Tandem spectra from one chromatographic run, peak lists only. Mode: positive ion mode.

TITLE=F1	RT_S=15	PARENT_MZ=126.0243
peak_mz | RelativeIntensity
83.0693 | 20
84.0824 | 22
95.0533 | 12
105.0055 | 14
108.0127 | 47
108.0466 | 9
126.0239 | 100

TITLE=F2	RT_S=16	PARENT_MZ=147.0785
peak_mz | RelativeIntensity
75.0468 | 4
84.0469 | 100
84.0844 | 32
85.0423 | 5
86.0618 | 4
86.9925 | 4
87.0501 | 4
101.0745 | 4
105.0039 | 3
116.9959 | 4
123.0172 | 3
125.0136 | 4
128.0247 | 3
130.0524 | 13

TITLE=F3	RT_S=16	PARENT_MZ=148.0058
peak_mz | RelativeIntensity
84.0468 | 100
84.0853 | 10
85.0315 | 6
86.9954 | 4
87.9958 | 3
88.0480 | 3
102.0109 | 5
102.0553 | 6
107.0031 | 3
120.0184 | 3
123.0152 | 11
124.0164 | 3
130.0525 | 20
131.0216 | 3

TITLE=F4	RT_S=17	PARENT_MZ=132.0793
peak_mz | RelativeIntensity
86.0737 | 3
87.0586 | 13
87.0826 | 8
90.0575 | 100
105.0053 | 3
114.0709 | 4
132.0793 | 67

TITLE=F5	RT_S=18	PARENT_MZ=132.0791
peak_mz | RelativeIntensity
86.9960 | 4
87.0576 | 15
87.0820 | 7
90.0576 | 100
105.0043 | 5
114.0690 | 4
123.0169 | 3
132.0792 | 67

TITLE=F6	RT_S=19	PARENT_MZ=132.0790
peak_mz | RelativeIntensity
86.0989 | 9
86.9963 | 5
87.0575 | 9
87.0819 | 11
90.0574 | 100
105.0064 | 4
123.0155 | 8
132.0789 | 63

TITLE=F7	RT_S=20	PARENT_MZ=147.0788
peak_mz | RelativeIntensity
77.0120 | 3
79.0077 | 3
79.0589 | 3
84.0187 | 3
84.0475 | 100
84.0831 | 9
84.9636 | 4
85.0298 | 6
85.0477 | 4
85.0829 | 3
86.9952 | 23
96.9906 | 3
102.0562 | 4
105.0037 | 26
119.0311 | 9
123.0144 | 10
130.0536 | 16
136.0525 | 7
137.0457 | 6

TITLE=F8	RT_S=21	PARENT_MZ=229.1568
peak_mz | RelativeIntensity
77.0398 | 5
86.9914 | 5
89.9418 | 4
96.0830 | 8
98.1101 | 5
100.0279 | 5
105.0365 | 6
113.0274 | 4
120.0245 | 4
123.0568 | 11
124.0801 | 7
140.9633 | 4
142.0887 | 83
143.0894 | 4
151.0373 | 4
159.0538 | 4
170.0888 | 4
170.1143 | 4
174.9834 | 4
177.1036 | 5
184.0115 | 14
229.1576 | 100

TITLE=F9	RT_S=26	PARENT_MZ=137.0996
peak_mz | RelativeIntensity
77.0174 | 13
79.0566 | 5
80.0519 | 6
82.0423 | 19
88.0251 | 8
91.0351 | 7
91.0568 | 23
94.0426 | 41
97.0420 | 4
110.0365 | 100
112.0557 | 5
117.0743 | 6
119.0166 | 5
119.0379 | 88
120.0385 | 6
122.0615 | 7
128.0481 | 7
135.0239 | 8
137.0981 | 3

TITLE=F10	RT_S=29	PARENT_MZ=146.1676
peak_mz | RelativeIntensity
83.0880 | 9
84.0159 | 12
84.0843 | 100
84.9598 | 17
91.0549 | 4
102.9740 | 8
106.9817 | 8
111.0481 | 5
112.1145 | 50
113.1182 | 8
119.0056 | 6
127.0012 | 9
129.1388 | 17
130.0748 | 9
136.0460 | 8
137.0156 | 8

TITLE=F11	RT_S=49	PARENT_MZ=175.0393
peak_mz | RelativeIntensity
74.9775 | 10
82.0568 | 15
84.9634 | 11
88.0243 | 100
91.0583 | 13
100.0800 | 7
102.9716 | 7
116.0582 | 9
121.0675 | 11
122.0102 | 36
128.9889 | 5
129.0687 | 15
133.9601 | 8
165.0712 | 11
169.0245 | 11
175.0380 | 9

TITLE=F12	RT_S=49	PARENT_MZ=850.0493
peak_mz | RelativeIntensity
130.0617 | 6
175.9883 | 6
182.9716 | 12
210.9196 | 7
228.9346 | 8
245.9405 | 31
256.9712 | 7
266.9275 | 12
267.0104 | 6
275.9609 | 6
319.9367 | 9
328.9747 | 9
451.9575 | 11
500.9966 | 9
543.9572 | 10
563.9667 | 8
675.9857 | 14
695.9967 | 13
765.9546 | 7
807.6502 | 11
808.0010 | 100
809.0129 | 17

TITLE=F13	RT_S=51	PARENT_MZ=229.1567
peak_mz | RelativeIntensity
91.0564 | 8
95.0498 | 20
105.0433 | 10
106.0402 | 11
106.0787 | 7
113.9622 | 5
115.0580 | 9
116.9882 | 10
117.0750 | 16
127.0404 | 9
128.0639 | 5
129.0720 | 9
135.0824 | 6
140.0642 | 8
141.0022 | 7
145.1003 | 9
146.9640 | 10
147.1219 | 10
161.0965 | 8
171.1158 | 11
229.1551 | 100

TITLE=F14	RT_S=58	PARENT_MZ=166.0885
peak_mz | RelativeIntensity
78.9991 | 3
79.0578 | 12
81.0719 | 3
84.9638 | 19
87.0478 | 11
88.0487 | 3
91.0537 | 3
93.0666 | 8
97.0312 | 4
103.0241 | 4
103.0567 | 28
104.0565 | 4
105.0481 | 7
107.0527 | 5
120.0838 | 100
121.0868 | 7
131.0514 | 7
131.0739 | 6

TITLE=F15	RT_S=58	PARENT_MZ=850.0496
peak_mz | RelativeIntensity
80.9497 | 8
122.9994 | 11
173.9931 | 9
207.9884 | 10
245.9403 | 42
250.0116 | 12
254.9833 | 10
264.9359 | 19
266.9285 | 12
320.9248 | 23
350.9657 | 9
359.9397 | 14
404.9410 | 9
451.9562 | 17
563.9658 | 19
593.1093 | 9
675.9811 | 11
678.9283 | 10
688.0465 | 9
808.0017 | 100
809.0092 | 30
850.0563 | 12

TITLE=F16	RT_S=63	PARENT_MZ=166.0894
peak_mz | RelativeIntensity
79.0560 | 13
84.9609 | 14
92.0614 | 3
93.0725 | 4
97.0675 | 3
103.0574 | 51
104.0560 | 3
105.0452 | 5
105.0745 | 3
107.0507 | 5
120.0829 | 100
121.0868 | 8
126.0622 | 4

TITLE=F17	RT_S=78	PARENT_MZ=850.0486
peak_mz | RelativeIntensity
80.9499 | 9
102.9762 | 8
175.9865 | 13
183.9528 | 11
212.9176 | 9
230.9276 | 9
243.9554 | 9
245.9371 | 31
247.9332 | 12
248.9154 | 20
315.0129 | 9
317.9363 | 14
319.9268 | 8
655.9799 | 11
671.1462 | 8
675.9798 | 28
676.0417 | 10
766.3699 | 9
808.0017 | 100
808.9984 | 19
809.9900 | 10
850.0563 | 12

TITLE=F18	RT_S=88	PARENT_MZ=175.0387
peak_mz | RelativeIntensity
79.0585 | 12
84.9580 | 11
88.0255 | 100
89.0612 | 7
94.0413 | 9
95.0518 | 11
105.0092 | 14
117.0722 | 12
122.0156 | 22
138.9883 | 9
157.1058 | 9
161.0137 | 8

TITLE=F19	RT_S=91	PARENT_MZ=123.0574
peak_mz | RelativeIntensity
78.0374 | 17
80.0526 | 95
81.0724 | 4
96.0483 | 24
106.0522 | 4
106.9677 | 6
107.0733 | 4
123.0582 | 100

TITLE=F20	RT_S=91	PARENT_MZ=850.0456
peak_mz | RelativeIntensity
153.0067 | 7
182.9748 | 6
190.0097 | 6
235.9510 | 6
244.9246 | 7
245.9405 | 13
248.9240 | 8
291.9789 | 6
297.9317 | 6
318.0079 | 6
319.9403 | 14
328.9630 | 6
368.9930 | 14
452.9443 | 7
543.9747 | 9
563.9749 | 7
675.9827 | 13
693.9946 | 12
695.9877 | 7
807.9182 | 11
808.0032 | 100
808.9976 | 17

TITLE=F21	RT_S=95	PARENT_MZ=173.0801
peak_mz | RelativeIntensity
84.9634 | 89
85.0685 | 15
96.9931 | 13
115.0558 | 6
117.0719 | 10
120.9786 | 16
138.9632 | 8
138.9920 | 11
173.0788 | 100

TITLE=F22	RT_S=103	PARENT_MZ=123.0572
peak_mz | RelativeIntensity
78.0381 | 5
80.0555 | 26
83.0535 | 9
96.0499 | 19
97.0098 | 9
105.0478 | 11
106.0325 | 5
123.0576 | 100

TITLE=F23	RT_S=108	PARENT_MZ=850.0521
peak_mz | RelativeIntensity
80.9508 | 7
95.0094 | 6
153.0041 | 6
182.9280 | 7
231.9749 | 6
243.9416 | 7
245.9387 | 11
246.9202 | 8
247.9349 | 8
266.9199 | 8
267.9283 | 6
308.9447 | 6
319.9345 | 6
340.9440 | 6
564.0046 | 8
583.9576 | 8
675.9769 | 19
694.0021 | 6
765.9523 | 6
807.9997 | 100
809.0000 | 15
850.0476 | 8

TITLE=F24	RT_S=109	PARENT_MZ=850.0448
peak_mz | RelativeIntensity
175.9838 | 6
227.9337 | 5
228.9180 | 5
233.9408 | 5
237.9557 | 7
245.9353 | 26
247.9306 | 10
254.9707 | 7
264.9472 | 5
317.9415 | 9
359.9485 | 20
413.9435 | 5
439.1511 | 5
442.0040 | 6
471.9553 | 10
561.9938 | 5
564.9543 | 5
675.9758 | 5
754.9804 | 5
758.0077 | 5
808.0046 | 100
808.9990 | 15

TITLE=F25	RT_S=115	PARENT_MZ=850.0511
peak_mz | RelativeIntensity
91.0033 | 6
99.9974 | 7
129.9923 | 9
185.9514 | 6
191.9663 | 7
216.9572 | 7
245.9367 | 8
247.9387 | 17
250.9311 | 7
317.9464 | 11
337.9581 | 11
339.9482 | 13
358.8512 | 8
374.9522 | 7
391.9368 | 7
429.9485 | 7
655.9758 | 7
675.9698 | 9
808.0025 | 100
809.0017 | 12
810.0107 | 8
850.0533 | 22

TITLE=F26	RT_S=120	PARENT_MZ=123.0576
peak_mz | RelativeIntensity
78.0345 | 7
80.0528 | 79
81.0761 | 8
96.0481 | 27
123.0573 | 100

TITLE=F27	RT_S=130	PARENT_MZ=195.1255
peak_mz | RelativeIntensity
79.0561 | 20
80.0625 | 7
81.0349 | 26
84.9599 | 18
91.0566 | 13
95.0897 | 13
98.9762 | 12
102.9674 | 10
105.0533 | 10
107.0522 | 100
108.0548 | 8
108.9391 | 4
135.0443 | 93
136.0505 | 12
145.0279 | 7
149.0186 | 13
151.0941 | 9
151.1097 | 12
156.9967 | 9
165.0406 | 10
191.0269 | 7

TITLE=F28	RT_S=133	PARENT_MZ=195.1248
peak_mz | RelativeIntensity
77.0423 | 5
79.0602 | 8
81.0347 | 4
84.0834 | 9
89.0606 | 5
91.0562 | 5
93.0718 | 13
103.0562 | 5
105.0473 | 9
107.0506 | 100
108.0516 | 7
108.0789 | 4
122.0926 | 5
123.0135 | 6
123.0388 | 4
128.9530 | 5
130.9763 | 6
133.0674 | 4
135.0469 | 96
136.0510 | 18
169.0414 | 6
193.0030 | 7

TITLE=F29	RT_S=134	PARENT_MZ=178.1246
peak_mz | RelativeIntensity
91.0570 | 100
92.0605 | 4
119.0515 | 25
178.1246 | 24

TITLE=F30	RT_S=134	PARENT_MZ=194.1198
peak_mz | RelativeIntensity
79.0556 | 5
81.0748 | 3
84.0832 | 7
86.0995 | 5
91.0560 | 3
97.0872 | 4
101.9909 | 3
107.0517 | 45
108.0808 | 4
119.0322 | 4
133.0850 | 3
135.0464 | 100
137.0532 | 3
147.0396 | 4
177.0620 | 3
194.1221 | 39

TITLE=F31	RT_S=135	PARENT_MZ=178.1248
peak_mz | RelativeIntensity
91.0566 | 100
92.0592 | 10
119.0518 | 34
120.0547 | 3
178.1259 | 35

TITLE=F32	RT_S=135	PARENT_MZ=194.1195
peak_mz | RelativeIntensity
77.0421 | 10
79.0565 | 6
81.0481 | 5
84.0806 | 5
89.0577 | 5
95.0529 | 5
103.0576 | 5
105.0460 | 23
105.0701 | 8
106.8462 | 6
107.0516 | 48
122.0953 | 7
130.0688 | 4
135.0473 | 100
145.0162 | 4
147.0149 | 7
148.1208 | 6
162.0705 | 5
169.0209 | 4
175.0854 | 5
176.1129 | 8
194.1207 | 33

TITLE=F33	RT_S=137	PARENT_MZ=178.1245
peak_mz | RelativeIntensity
82.9825 | 4
91.0564 | 100
92.0586 | 6
96.0525 | 4
99.0292 | 4
106.0430 | 6
108.0760 | 4
109.0716 | 5
119.0514 | 51
120.0259 | 3
120.0543 | 6
121.0295 | 4
132.0236 | 4
133.0158 | 4
135.0714 | 5
139.0245 | 5
145.9839 | 6
151.0379 | 6
152.0496 | 4
160.0755 | 4
161.0566 | 7
178.1245 | 51

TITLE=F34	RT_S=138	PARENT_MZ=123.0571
peak_mz | RelativeIntensity
78.0377 | 9
80.0520 | 30
88.0243 | 5
96.0500 | 11
99.9500 | 5
104.0592 | 4
105.0329 | 5
106.0331 | 9
108.0570 | 3
123.0579 | 100

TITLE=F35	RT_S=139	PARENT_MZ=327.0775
peak_mz | RelativeIntensity
81.0478 | 14
84.0849 | 7
91.0538 | 5
95.0529 | 4
106.0559 | 13
107.0673 | 7
108.0704 | 39
109.0703 | 5
119.0887 | 5
129.0724 | 4
133.0651 | 5
134.0498 | 100
135.0545 | 10
136.0840 | 5
149.0727 | 8
175.0774 | 28
180.1052 | 5
200.0739 | 15
201.0722 | 4
247.1206 | 90
248.1239 | 9
327.0813 | 7

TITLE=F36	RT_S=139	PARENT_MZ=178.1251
peak_mz | RelativeIntensity
80.0611 | 9
90.0215 | 9
91.0566 | 100
98.0693 | 9
99.9448 | 4
103.0560 | 16
105.0462 | 11
107.0531 | 6
118.9673 | 6
119.0543 | 35
120.0823 | 24
121.0294 | 8
123.0824 | 12
131.0187 | 8
133.0410 | 8
144.0593 | 7
148.0894 | 8
151.0815 | 11
171.0205 | 11
178.1265 | 29

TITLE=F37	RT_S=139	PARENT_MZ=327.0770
peak_mz | RelativeIntensity
79.0566 | 4
81.0482 | 8
105.0463 | 3
106.0551 | 19
107.0544 | 4
108.0700 | 38
118.0574 | 4
131.0637 | 10
133.0674 | 4
134.0491 | 100
135.0529 | 10
136.0881 | 6
149.0732 | 5
157.0671 | 3
158.0522 | 3
165.0716 | 3
175.0766 | 32
200.0678 | 6
201.0745 | 3
247.1214 | 77
248.1225 | 11
327.0737 | 6

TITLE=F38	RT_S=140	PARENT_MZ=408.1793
peak_mz | RelativeIntensity
79.0573 | 9
81.0352 | 5
81.0688 | 8
85.0346 | 4
86.0987 | 29
93.0714 | 6
98.9879 | 6
104.1093 | 31
105.0738 | 5
106.0746 | 4
109.0692 | 8
110.0743 | 7
125.0021 | 32
129.1040 | 5
137.0582 | 4
147.0817 | 6
149.0623 | 6
169.0873 | 5
184.0745 | 100
190.9650 | 7
283.1719 | 4
408.1839 | 13

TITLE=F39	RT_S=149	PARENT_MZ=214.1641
peak_mz | RelativeIntensity
77.0070 | 40
77.0443 | 23
79.0236 | 100
79.0556 | 18
80.0221 | 14
86.0515 | 15
91.0577 | 14
93.0397 | 15
95.0159 | 33
95.0924 | 14
97.0328 | 27
103.0598 | 15
117.0775 | 13
121.0301 | 12
135.0650 | 12
144.0948 | 12
149.0931 | 15
153.0576 | 12
154.1242 | 33
161.0117 | 15
173.1360 | 20
177.0941 | 17

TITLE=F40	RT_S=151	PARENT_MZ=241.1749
peak_mz | RelativeIntensity
77.0090 | 3
80.0208 | 3
81.0730 | 6
89.0707 | 4
94.0321 | 3
95.0116 | 6
95.0873 | 6
97.0247 | 3
113.0184 | 37
114.0137 | 4
123.0834 | 6
129.0503 | 100
130.0518 | 9
131.0316 | 18
132.0303 | 7
145.0441 | 9
155.0190 | 5
181.0799 | 3
207.1338 | 14
223.1656 | 8
225.1483 | 4
241.1757 | 53

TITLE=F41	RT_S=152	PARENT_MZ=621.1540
peak_mz | RelativeIntensity
80.0555 | 5
81.0727 | 9
86.0990 | 21
91.0561 | 6
92.0518 | 31
95.0887 | 6
98.9860 | 9
104.1080 | 7
108.0475 | 52
110.0620 | 7
125.0019 | 21
141.0507 | 5
154.0638 | 13
156.0151 | 29
156.0784 | 77
157.0823 | 6
173.0637 | 6
184.0755 | 47
218.0258 | 6
245.1061 | 9
311.0824 | 100
312.0829 | 13

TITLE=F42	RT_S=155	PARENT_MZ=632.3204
peak_mz | RelativeIntensity
81.0722 | 5
86.0986 | 30
104.1088 | 20
125.0018 | 33
184.0760 | 100
185.0787 | 4
256.0951 | 4
632.3271 | 5

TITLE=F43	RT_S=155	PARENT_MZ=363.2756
peak_mz | RelativeIntensity
79.0558 | 8
81.0739 | 7
85.0309 | 100
86.0337 | 22
87.0357 | 5
95.0512 | 7
95.0879 | 6
97.0680 | 14
109.1078 | 5
118.9981 | 6
119.0904 | 6
121.0160 | 7
137.0119 | 8
144.1030 | 6
145.1092 | 7
153.0060 | 8
155.0220 | 24
157.0110 | 5
171.0162 | 64
251.1472 | 8
284.1997 | 6
361.2776 | 40

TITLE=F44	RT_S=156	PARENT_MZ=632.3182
peak_mz | RelativeIntensity
79.0575 | 4
86.0988 | 32
98.9862 | 4
104.1098 | 17
125.0021 | 22
184.0763 | 100
185.0771 | 5
256.0958 | 4
632.3149 | 5

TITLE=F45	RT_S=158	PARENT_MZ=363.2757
peak_mz | RelativeIntensity
75.0298 | 13
79.0559 | 10
81.0742 | 6
83.0510 | 12
85.0299 | 8
91.0576 | 8
93.0712 | 7
95.0870 | 18
105.0484 | 5
105.0745 | 17
119.0874 | 9
137.0108 | 31
149.0272 | 7
153.0081 | 36
155.0220 | 37
157.0015 | 17
171.0162 | 100
172.0163 | 5
173.0140 | 16
249.1370 | 5
251.1488 | 11
363.2755 | 10

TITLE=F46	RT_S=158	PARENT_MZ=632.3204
peak_mz | RelativeIntensity
86.0993 | 25
95.0878 | 3
104.1091 | 16
123.0814 | 3
125.0017 | 29
184.0757 | 100
185.0790 | 10
256.1003 | 4
632.3248 | 7

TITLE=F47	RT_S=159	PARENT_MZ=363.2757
peak_mz | RelativeIntensity
77.0452 | 3
79.0567 | 8
91.0560 | 7
93.0384 | 5
105.0739 | 4
119.0872 | 5
121.0147 | 8
122.9958 | 4
123.0852 | 5
137.0103 | 21
138.9900 | 5
139.0262 | 5
153.0038 | 27
154.0059 | 3
155.0215 | 32
157.0019 | 5
157.0134 | 5
171.0158 | 100
172.0171 | 5
173.0103 | 5
189.0290 | 5
251.1528 | 13

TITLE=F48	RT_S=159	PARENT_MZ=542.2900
peak_mz | RelativeIntensity
79.0572 | 94
81.0727 | 56
86.0985 | 49
91.0563 | 100
93.0727 | 69
95.0881 | 37
98.9868 | 27
104.1091 | 32
105.0471 | 22
105.0717 | 47
107.0873 | 28
117.0730 | 63
119.0886 | 27
125.1041 | 19
128.0654 | 17
129.0734 | 30
131.0880 | 19
139.0797 | 19
157.1042 | 35
184.0743 | 29
383.2573 | 43
524.2749 | 55

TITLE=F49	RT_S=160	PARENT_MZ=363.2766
peak_mz | RelativeIntensity
75.0287 | 4
79.0565 | 7
81.0727 | 4
85.0318 | 6
91.0588 | 4
93.0410 | 10
95.0205 | 3
95.0876 | 8
105.0724 | 6
109.1032 | 4
118.0815 | 4
121.0166 | 8
122.9955 | 4
137.0101 | 20
139.0278 | 4
153.0048 | 16
155.0217 | 25
157.0003 | 16
157.1055 | 3
171.0169 | 100
172.0155 | 10
173.0110 | 4

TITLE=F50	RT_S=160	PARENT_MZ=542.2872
peak_mz | RelativeIntensity
79.0567 | 83
81.0736 | 59
91.0580 | 100
93.0726 | 47
98.9867 | 37
105.0720 | 91
107.0881 | 26
117.0740 | 32
119.0876 | 37
121.1046 | 26
123.0839 | 25
125.0010 | 33
129.0724 | 36
131.0880 | 68
133.1010 | 39
137.0975 | 25
143.0888 | 29
161.0998 | 25
181.0930 | 24
184.0767 | 32
383.2583 | 36
524.2838 | 57

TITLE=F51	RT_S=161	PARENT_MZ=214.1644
peak_mz | RelativeIntensity
75.0288 | 16
77.0085 | 9
77.0446 | 8
79.0238 | 100
79.0583 | 3
80.0240 | 7
81.0262 | 3
81.0724 | 8
93.0400 | 8
95.0181 | 16
97.0318 | 17
97.0499 | 3
99.0620 | 6
103.0597 | 4
117.0742 | 28
123.0895 | 4
135.1226 | 4
155.1254 | 4
159.1160 | 3
173.1391 | 4
191.1479 | 11
214.1657 | 8

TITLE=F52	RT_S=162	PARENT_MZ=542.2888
peak_mz | RelativeIntensity
79.0566 | 74
81.0725 | 55
86.0984 | 60
91.0563 | 100
93.0733 | 74
95.0519 | 39
95.0889 | 39
97.0682 | 23
98.9893 | 35
104.1099 | 39
105.0725 | 58
117.0717 | 31
119.0874 | 27
123.0824 | 28
125.0004 | 36
131.0878 | 31
133.1026 | 24
143.0867 | 49
157.1038 | 27
184.0758 | 77
383.2623 | 51
524.2826 | 30

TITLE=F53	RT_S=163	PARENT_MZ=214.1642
peak_mz | RelativeIntensity
74.9192 | 5
75.0285 | 20
77.0082 | 9
77.0440 | 11
79.0233 | 100
80.0225 | 6
81.0209 | 5
83.0531 | 4
91.0556 | 3
93.0406 | 8
95.0203 | 11
97.0347 | 14
99.0672 | 6
106.0503 | 3
118.0759 | 3
131.0924 | 5
135.0860 | 4
153.0934 | 3
173.1378 | 5
191.1496 | 24
209.1532 | 3

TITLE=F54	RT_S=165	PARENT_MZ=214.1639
peak_mz | RelativeIntensity
75.0303 | 12
77.0066 | 4
79.0232 | 100
80.0239 | 12
81.0732 | 5
91.0573 | 7
93.0402 | 6
95.0174 | 22
97.0350 | 12
102.0391 | 6
107.0916 | 4
109.1003 | 4
113.0292 | 12
117.0761 | 12
131.0912 | 11
141.0674 | 4
159.1205 | 3
163.1116 | 5
173.1344 | 12
191.1507 | 9
192.1524 | 3
209.1548 | 6

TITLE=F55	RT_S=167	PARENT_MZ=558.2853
peak_mz | RelativeIntensity
79.0565 | 50
81.0719 | 22
86.0990 | 61
91.0575 | 48
93.0728 | 23
95.0870 | 14
98.9861 | 24
104.1117 | 18
105.0718 | 25
107.0881 | 16
117.0727 | 12
121.1038 | 13
123.0842 | 15
125.0016 | 31
129.0710 | 30
131.0868 | 17
145.1042 | 18
155.0885 | 15
159.1193 | 11
171.1187 | 13
184.0754 | 100
383.2604 | 17

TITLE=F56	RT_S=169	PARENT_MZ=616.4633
peak_mz | RelativeIntensity
79.0572 | 4
81.0739 | 5
86.0987 | 23
87.1019 | 4
91.0572 | 4
93.0722 | 4
97.0671 | 4
98.9866 | 7
99.0433 | 3
105.0721 | 7
107.0893 | 4
117.0939 | 3
123.0818 | 8
124.0497 | 3
125.0016 | 29
143.0127 | 3
184.0759 | 100
185.0774 | 4
256.1018 | 4
273.1872 | 3
614.3967 | 3
616.4626 | 11

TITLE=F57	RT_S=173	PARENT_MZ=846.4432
peak_mz | RelativeIntensity
81.0738 | 7
83.0512 | 8
84.0829 | 4
85.0322 | 9
86.1000 | 24
87.0459 | 4
91.0523 | 4
95.0883 | 6
107.0885 | 15
108.0916 | 5
119.0879 | 93
120.0899 | 7
123.0831 | 4
125.0027 | 7
135.0827 | 41
136.0848 | 7
184.0758 | 100
415.2152 | 9
432.2441 | 4
437.1979 | 5
807.9959 | 10
844.4575 | 4

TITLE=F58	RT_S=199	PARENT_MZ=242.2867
peak_mz | RelativeIntensity
85.0916 | 7
100.0806 | 6
113.0187 | 11
129.0523 | 5
129.0728 | 6
196.1535 | 8
240.2764 | 7
242.2858 | 100

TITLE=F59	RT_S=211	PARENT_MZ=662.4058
peak_mz | RelativeIntensity
86.0990 | 34
125.0019 | 30
184.0754 | 100
185.0781 | 5
660.4209 | 3

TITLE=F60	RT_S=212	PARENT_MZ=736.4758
peak_mz | RelativeIntensity
86.0991 | 21
125.0021 | 19
184.0754 | 100
185.0787 | 6
686.4404 | 4

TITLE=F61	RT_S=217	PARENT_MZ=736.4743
peak_mz | RelativeIntensity
86.0990 | 25
125.0023 | 20
184.0754 | 100
185.0787 | 8

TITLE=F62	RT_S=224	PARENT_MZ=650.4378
peak_mz | RelativeIntensity
79.0566 | 4
81.0716 | 5
85.0311 | 4
86.0992 | 29
95.0874 | 3
125.0023 | 29
184.0755 | 100
185.0785 | 4
506.3932 | 4
650.4415 | 6

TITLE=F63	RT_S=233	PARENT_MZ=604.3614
peak_mz | RelativeIntensity
79.0591 | 4
81.0364 | 49
81.0723 | 4
82.0401 | 5
86.0989 | 44
95.0533 | 3
109.1039 | 3
125.0017 | 41
143.0156 | 3
184.0759 | 100
197.0838 | 4
463.3422 | 26
464.3464 | 8

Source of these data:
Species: Mus musculus
Acquired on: maXis
Study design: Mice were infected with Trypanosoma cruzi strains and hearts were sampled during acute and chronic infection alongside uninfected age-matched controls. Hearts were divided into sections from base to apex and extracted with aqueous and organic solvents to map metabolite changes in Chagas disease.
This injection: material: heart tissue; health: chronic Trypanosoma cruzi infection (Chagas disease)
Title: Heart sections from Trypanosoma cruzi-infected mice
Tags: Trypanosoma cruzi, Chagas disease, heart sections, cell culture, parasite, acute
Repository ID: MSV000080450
